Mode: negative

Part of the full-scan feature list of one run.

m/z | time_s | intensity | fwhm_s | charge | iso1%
389.883 | 42 | 5.0e1 | 3 | - | -
288.936 | 43 | 2.1e2 | 4 | 1 | 25
502.913 | 43 | 6.5e1 | 3 | - | -
518.894 | 43 | 5.5e1 | 3 | - | -
388.937 | 43 | 5.2e1 | 3 | - | -
532.873 | 43 | 4.3e1 | 3 | - | -
272.957 | 43 | 3.4e2 | 4 | - | -
174.956 | 43 | 1.3e2 | 4 | - | -
402.914 | 43 | 1.2e2 | 3 | - | -
516.894 | 43 | 8.6e1 | 4 | - | -
501.919 | 43 | 6.2e1 | 3 | - | -
403.923 | 43 | 4.6e1 | 3 | - | -
114.987 | 44 | 1.7e2 | 5 | - | -
274.961 | 44 | 1.3e2 | 3 | - | -
174.954 | 44 | 1.1e2 | 5 | - | -
158.976 | 46 | 3.5e2 | 6 | 1 | 15
242.940 | 46 | 3.4e2 | 2 | - | -
326.901 | 46 | 2.5e2 | 2 | - | -
410.862 | 46 | 2.2e2 | 2 | - | -
215.044 | 46 | 2.6e2 | 3 | - | -
382.965 | 46 | 2.0e2 | 2 | - | -
145.930 | 46 | 7.4e1 | 2 | - | -
412.863 | 46 | 6.8e1 | 3 | - | -
296.878 | 47 | 1.4e3 | 3 | - | -
380.840 | 47 | 1.2e3 | 3 | - | -
548.763 | 47 | 9.6e2 | 2 | - | -
464.801 | 47 | 8.9e2 | 3 | - | -
716.681 | 47 | 7.1e2 | 2 | - | -
632.722 | 47 | 7.1e2 | 3 | - | -
800.646 | 47 | 6.8e2 | 2 | - | -
802.648 | 47 | 5.5e2 | 2 | - | -
884.607 | 47 | 4.9e2 | 2 | - | -
886.609 | 47 | 4.8e2 | 2 | - | -
212.919 | 47 | 4.7e2 | 3 | - | -
550.760 | 47 | 4.4e2 | 3 | - | -
634.726 | 47 | 4.4e2 | 2 | - | -
718.684 | 47 | 4.1e2 | 3 | - | -
382.840 | 47 | 4.0e2 | 3 | - | -
466.802 | 47 | 3.9e2 | 2 | - | -
1138.509 | 47 | 3.7e2 | 3 | - | -
968.565 | 47 | 3.6e2 | 2 | - | -
298.882 | 47 | 3.6e2 | 3 | - | -
1220.447 | 47 | 2.0e2 | 2 | - | -
1304.414 | 47 | 1.8e2 | 2 | - | -
888.599 | 47 | 1.3e2 | 2 | - | -
1388.373 | 47 | 1.3e2 | 2 | - | -
112.985 | 47 | 1.3e2 | 4 | - | -
130.958 | 47 | 2.5e2 | 4 | - | -
214.919 | 47 | 7.1e1 | 3 | - | -
128.956 | 48 | 2.4e3 | 3 | - | -
808.601 | 48 | 6.5e2 | 2 | - | -
722.639 | 48 | 5.6e2 | 2 | - | -
554.722 | 48 | 5.2e2 | 3 | - | -
974.527 | 48 | 3.8e2 | 2 | - | -
640.680 | 48 | 3.7e2 | 2 | - | -
1060.491 | 48 | 3.0e2 | 2 | - | -
1066.444 | 48 | 2.7e2 | 2 | - | -
1144.459 | 48 | 2.4e2 | 2 | - | -
470.759 | 48 | 6.0e2 | 2 | - | -
728.600 | 48 | 3.9e2 | 2 | - | -
388.797 | 48 | 2.2e2 | 2 | - | -
257.065 | 49 | 3.0e2 | 3 | - | -
131.081 | 49 | 2.6e2 | 6 | - | -
104.033 | 49 | 8.7e2 | 2 | - | -
173.102 | 49 | 7.4e2 | 3 | - | -
145.059 | 50 | 1.1e3 | 2 | - | -
131.044 | 50 | 6.7e2 | 2 | - | -
132.028 | 50 | 1.4e3 | 2 | - | -
127.050 | 50 | 1.9e2 | 2 | - | -
377.085 | 50 | 9.4e1 | 3 | - | -
114.020 | 50 | 7.2e1 | 2 | - | -
333.059 | 51 | 3.9e2 | 4 | - | -
504.760 | 51 | 3.4e2 | 3 | - | -
194.941 | 51 | 2.7e2 | 2 | - | -
259.022 | 51 | 1.9e2 | 3 | - | -
602.729 | 51 | 1.1e2 | 3 | - | -
841.758 | 51 | 5.9e1 | 2 | - | -
214.044 | 51 | 4.3e1 | 2 | - | -
162.939 | 51 | 6.9e2 | 2 | - | -
245.041 | 51 | 4.9e2 | 3 | - | -
209.040 | 51 | 1.3e2 | 2 | - | -
128.034 | 51 | 1.2e2 | 3 | - | -
102.056 | 51 | 8.4e1 | 3 | - | -
394.950 | 51 | 6.5e1 | 4 | - | -
195.051 | 52 | 9.4e1 | 4 | - | -
602.997 | 52 | 1.5e2 | 5 | - | -
107.993 | 52 | 5.2e1 | 4 | - | -
353.087 | 53 | 1.9e2 | 3 | - | -
383.099 | 53 | 5.2e1 | 2 | - | -
352.089 | 53 | 4.2e1 | 3 | - | -
309.064 | 54 | 6.9e1 | 3 | - | -
135.028 | 54 | 1.1e2 | 4 | - | -
261.072 | 54 | 4.5e1 | 4 | - | -
316.739 | 55 | 4.2e2 | 4 | - | -
126.905 | 55 | 1.2e2 | 4 | - | -
411.086 | 55 | 6.3e1 | 2 | - | -
549.049 | 55 | 4.4e1 | 9 | - | -
565.043 | 55 | 7.5e2 | 13 | 1 | 20
318.737 | 55 | 2.0e2 | 3 | - | -
535.035 | 55 | 7.9e1 | 10 | - | -
